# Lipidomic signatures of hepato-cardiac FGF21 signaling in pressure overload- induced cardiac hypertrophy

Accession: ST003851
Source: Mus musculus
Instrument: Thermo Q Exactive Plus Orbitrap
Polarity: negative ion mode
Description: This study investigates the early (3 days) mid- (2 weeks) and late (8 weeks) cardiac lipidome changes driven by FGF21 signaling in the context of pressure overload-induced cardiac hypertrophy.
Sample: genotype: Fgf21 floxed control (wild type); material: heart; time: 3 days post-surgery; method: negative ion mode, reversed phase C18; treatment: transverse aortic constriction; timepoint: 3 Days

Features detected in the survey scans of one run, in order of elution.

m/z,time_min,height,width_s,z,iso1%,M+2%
517.0311,5.91,6.4e4,32,-,-,-
776.5241,5.93,1.1e5,7,1,45,-
220.8867,5.93,7.1e4,9,-,-,-
285.0168,5.93,6.3e4,23,-,-,-
336.9935,5.94,7.7e4,60,-,-,-
252.9905,5.94,7.1e4,29,-,-,-
790.5399,5.95,2.8e5,11,1,59,-
238.9945,5.95,1.1e5,30,-,-,-
224.9965,5.95,7.9e4,53,-,-,-
320.9982,5.96,7.1e4,27,-,-,-
449.0068,5.96,6.7e4,34,-,-,-
233.0039,5.97,1.4e5,154,-,-,-
230.9880,5.97,8.6e4,9,-,-,-
293.0059,5.97,7.0e4,11,-,-,-
609.0383,5.97,6.7e4,53,-,-,-
599.0349,5.97,6.5e4,82,-,-,-
974.4925,5.99,1.6e5,10,-,-,-
766.5413,5.99,1.2e5,5,-,-,-
455.0143,5.99,9.5e4,32,-,-,-
204.9885,5.99,8.7e4,5,-,-,-
353.0048,5.99,8.4e4,86,-,-,-
941.5414,5.99,7.3e4,11,-,-,-
677.0257,5.99,6.5e4,7,-,-,-
886.5541,6.00,2.4e5,10,-,-,-
762.5294,6.00,1.2e5,11,-,-,-
344.9984,6.00,6.5e4,23,-,-,-
365.0048,6.00,6.4e4,26,-,-,-
975.4910,6.01,2.4e5,10,1,60,26
212.9972,6.01,1.2e5,7,-,-,-
766.5390,6.02,1.0e5,11,-,-,-
940.5385,6.03,1.4e5,10,-,-,-
796.5143,6.03,1.3e5,10,-,-,-
894.5492,6.03,9.3e4,13,1,61,-
359.0143,6.03,7.1e4,24,-,-,-
459.0278,6.03,6.9e4,31,-,-,-
409.0117,6.03,6.4e4,11,-,-,-
391.0024,6.04,8.2e4,56,-,-,-
720.4986,6.04,8.0e4,9,-,-,-
887.5568,6.04,7.3e4,9,-,-,-
527.0152,6.04,6.5e4,43,-,-,-
587.0157,6.04,6.5e4,15,-,-,-
836.5239,6.05,6.9e4,8,-,-,-
367.0039,6.05,6.6e4,19,-,-,-
229.8612,6.06,7.1e4,10,-,-,-
186.9978,6.08,1.1e5,96,-,-,-
245.0041,6.08,8.7e4,7,-,-,-
230.9882,6.09,8.6e4,19,-,-,-
240.9902,6.09,7.9e4,56,-,-,-
389.0061,6.10,9.1e4,23,-,-,-
332.9984,6.10,8.2e4,55,-,-,-
169.0858,6.10,7.1e4,18,-,-,-
832.5509,6.11,2.6e5,9,1,55,-
259.9010,6.11,1.7e5,7,-,-,-
200.1185,6.11,1.3e5,199,-,-,-
287.9038,6.11,1.3e5,11,-,-,-
220.8867,6.11,1.1e5,7,-,-,-
335.0141,6.11,7.5e4,19,-,-,-
961.4540,6.12,9.3e4,13,-,-,-
287.0126,6.13,7.9e4,51,-,-,-
625.0497,6.13,7.6e4,35,-,-,-
215.8453,6.14,2.4e5,14,-,-,-
199.8502,6.14,2.0e5,11,-,-,-
359.8462,6.14,8.5e4,14,-,-,-
653.0446,6.14,7.1e4,25,-,-,-
911.4383,6.15,1.8e5,16,-,-,-
777.5292,6.15,6.6e4,8,-,-,-
332.8273,6.17,1.4e5,13,-,-,-
927.5966,6.17,9.9e4,14,-,-,-
491.3420,6.18,1.9e5,5,-,-,-
187.1060,6.18,9.3e4,55,-,-,-
245.0041,6.18,8.8e4,10,-,-,-
555.0466,6.18,6.5e4,18,-,-,-
162.9976,6.19,9.6e4,101,-,-,-
385.0115,6.19,6.7e4,32,-,-,-
212.9973,6.20,9.3e4,13,-,-,-
417.0171,6.20,7.0e4,15,-,-,-
271.0012,6.20,6.8e4,17,-,-,-
243.9529,6.20,6.4e4,10,-,-,-
537.3295,6.21,1.8e5,4,-,-,-
926.5936,6.21,1.8e5,10,-,-,-
353.0247,6.21,9.6e4,25,-,-,-
641.3592,6.21,9.0e4,4,-,-,-
244.9169,6.22,8.0e4,16,-,-,-
543.0282,6.22,6.8e4,27,-,-,-
213.9103,6.22,6.4e4,10,-,-,-
314.8610,6.24,1.2e5,10,-,-,-
202.8563,6.24,1.1e5,13,-,-,-
301.9559,6.24,1.0e5,13,-,-,-
356.9081,6.24,6.7e4,21,-,-,-
198.8635,6.25,2.6e5,13,-,-,-
411.0101,6.25,8.1e4,13,-,-,-
256.9063,6.25,7.8e4,14,-,-,-
298.8657,6.25,7.7e4,17,-,-,-
591.0479,6.25,6.9e4,6,-,-,-
873.4613,6.26,2.0e5,3,-,-,-
343.8533,6.26,1.7e5,6,-,-,-
161.9124,6.26,1.3e5,4,-,-,-
220.8867,6.26,1.2e5,4,-,-,-
157.8997,6.26,1.1e5,5,-,-,-
445.0319,6.26,8.1e4,18,-,-,-
527.0349,6.26,7.4e4,20,-,-,-
475.0222,6.26,7.0e4,15,-,-,-
317.0071,6.26,6.9e4,4,-,-,-
923.4379,6.28,2.8e5,6,1,53,-
862.4345,6.28,2.5e5,4,1,59,-
866.5928,6.28,2.3e5,6,1,37,-
187.9772,6.28,2.2e5,10,-,-,-
340.8599,6.28,2.1e5,5,-,-,-
871.4443,6.28,1.7e5,4,1,61,-
473.2828,6.28,1.4e5,9,-,-,-
845.4283,6.28,1.4e5,4,-,-,-
381.0198,6.28,9.8e4,12,-,-,-
367.0040,6.28,6.8e4,6,-,-,-
846.5302,6.30,2.6e5,5,-,-,-
847.5347,6.30,2.4e5,7,-,-,-
848.5442,6.30,2.2e5,5,1,58,-
325.1848,6.30,2.1e5,7,-,-,-
531.3500,6.30,2.0e5,3,-,-,-
902.5932,6.30,1.5e5,8,1,72,-
339.2002,6.30,1.4e5,8,-,-,-
912.4405,6.30,1.3e5,5,-,-,-
844.4240,6.30,1.3e5,4,-,-,-
183.9332,6.30,1.0e5,4,-,-,-
154.9729,6.30,1.0e5,8,-,-,-
297.1628,6.30,9.6e4,10,-,-,-
194.9233,6.30,9.1e4,28,-,-,-
173.0020,6.30,8.2e4,12,-,-,-
657.0567,6.30,7.1e4,32,-,-,-
861.5445,6.30,7.1e4,5,-,-,-
586.2970,6.30,6.6e4,4,-,-,-
387.0100,6.30,6.5e4,5,-,-,-
178.9766,6.31,2.8e5,8,-,-,-
800.5242,6.31,2.6e5,8,-,-,-
797.5344,6.31,2.5e5,6,-,-,-
760.4924,6.31,1.9e5,6,-,-,-
820.5141,6.31,1.6e5,5,-,-,-
531.2377,6.31,1.4e5,5,-,-,-
512.2813,6.31,1.3e5,4,-,-,-
525.2393,6.31,1.2e5,5,-,-,-
528.2383,6.31,1.1e5,5,-,-,-
885.5505,6.31,1.0e5,7,-,-,-
215.0130,6.31,6.9e4,101,-,-,-
918.5476,6.34,1.8e5,16,1,76,-
846.5655,6.34,1.3e5,4,-,-,-
397.0308,6.34,1.2e5,9,-,-,-
183.0064,6.34,1.2e5,8,-,-,-
509.0241,6.34,1.1e5,6,-,-,-
403.0215,6.34,8.5e4,35,-,-,-
399.0268,6.34,7.8e4,32,-,-,-
236.9986,6.34,6.8e4,5,-,-,-
687.5342,6.35,2.9e5,7,-,-,-
868.5546,6.35,1.6e5,5,-,-,-
173.0442,6.35,1.1e5,7,-,-,-
333.0185,6.37,1.5e5,27,-,-,-
164.8942,6.37,1.2e5,14,-,-,-
851.3740,6.38,1.9e5,3,-,-,-
173.9249,6.38,1.7e5,21,-,-,-
156.8935,6.38,1.5e5,25,-,-,-
201.9398,6.38,1.2e5,4,-,-,-
158.8918,6.38,1.1e5,9,-,-,-
1000.4924,6.39,2.1e5,10,-,-,-
204.9395,6.40,1.6e5,22,-,-,-
190.8873,6.40,1.1e5,14,-,-,-
834.5675,6.41,2.1e5,13,-,-,-
849.7526,6.41,1.8e5,12,-,-,-
431.0163,6.41,1.2e5,7,-,-,-
248.9988,6.41,1.1e5,6,-,-,-
867.5512,6.41,2.9e5,13,-,-,-
904.5127,6.41,1.6e5,12,-,-,-
202.9387,6.41,1.2e5,15,-,-,-
230.9879,6.41,9.6e4,12,-,-,-
200.9391,6.42,1.1e5,8,-,-,-
171.0187,6.42,6.6e4,20,-,-,-
912.5602,6.43,2.8e5,7,-,-,-
918.4450,6.43,2.5e5,12,-,-,-
160.8913,6.43,1.5e5,13,-,-,-
198.9408,6.43,1.4e5,12,-,-,-
798.5294,6.44,1.9e5,7,-,-,-
185.0020,6.44,9.2e4,8,-,-,-
228.9925,6.44,8.7e4,10,-,-,-
351.0091,6.45,1.5e5,130,-,-,-
245.0040,6.45,1.3e5,20,-,-,-
679.0587,6.45,9.2e4,7,-,-,-
281.0056,6.46,9.2e4,25,-,-,-
178.9766,6.46,8.0e4,16,-,-,-
159.8925,6.47,1.5e5,21,-,-,-
874.5614,6.47,1.3e5,23,-,-,-
212.9965,6.47,1.0e5,4,-,-,-
268.9856,6.47,8.5e4,4,-,-,-
567.0286,6.47,8.4e4,3,-,-,-
321.0180,6.47,7.4e4,10,-,-,-
774.5256,6.49,2.2e5,4,-,-,-
732.4977,6.49,1.8e5,10,1,63,-
800.5243,6.49,1.3e5,7,-,-,-
533.0426,6.49,9.2e4,13,-,-,-
629.0247,6.49,8.8e4,8,-,-,-
331.0022,6.49,7.7e4,8,-,-,-
693.0380,6.49,6.9e4,23,-,-,-
661.0684,6.49,6.7e4,13,-,-,-
815.5652,6.50,1.7e5,11,-,-,-
